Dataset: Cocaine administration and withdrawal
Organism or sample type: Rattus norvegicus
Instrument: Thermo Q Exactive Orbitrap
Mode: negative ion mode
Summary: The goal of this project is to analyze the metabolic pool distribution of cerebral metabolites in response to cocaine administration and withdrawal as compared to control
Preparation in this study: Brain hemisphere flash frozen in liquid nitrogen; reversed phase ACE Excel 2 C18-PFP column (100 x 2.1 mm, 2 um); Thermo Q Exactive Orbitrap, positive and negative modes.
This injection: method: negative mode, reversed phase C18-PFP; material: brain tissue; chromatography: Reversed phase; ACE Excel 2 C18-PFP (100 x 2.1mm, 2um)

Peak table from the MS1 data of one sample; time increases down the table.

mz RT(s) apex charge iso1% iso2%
851.5 334 2.7e4 - - -
536.6 334 2.6e4 - - -
953.2 334 2.2e4 - - -
362.1 334 2.2e4 - - -
581.8 334 2.1e4 - - -
415.6 334 2.1e4 - - -
773.2 334 1.8e4 - - -
923.6 334 1.6e4 - - -
518.5 334 1.6e4 - - -
853.7 334 1.6e4 - - -
664.7 334 1.6e4 - - -
942.5 334 1.6e4 - - -
644.5 334 1.4e4 - - -
429.5 334 1.4e4 - - -
979.4 334 1.2e4 - - -
626.5 334 1.1e4 - - -
434.4 334 1.0e4 - - -
278.4 334 1.0e4 - - -
619.7 334 9.8e3 - - -
677.8 334 9.6e3 - - -
425.4 334 8.5e3 - - -
974.4 334 8.2e3 - - -
197.1 334 7.8e3 - - -
950.1 334 7.6e3 - - -
378.4 334 7.3e3 - - -
753.5 334 7.2e3 - - -
671.5 334 7.1e3 - - -
181.0 334 6.7e3 - - -
761.6 335 2.6e4 - - -
417.3 335 2.3e4 - - -
848.8 335 2.1e4 - - -
652.6 335 1.8e4 - - -
995.2 335 1.7e4 - - -
755.6 335 1.7e4 - - -
173.0 335 1.6e4 - - -
962.3 335 1.3e4 1 63 -
485.3 335 1.2e4 - - -
812.3 335 1.1e4 - - -
721.7 335 1.0e4 - - -
401.5 335 1.0e4 - - -
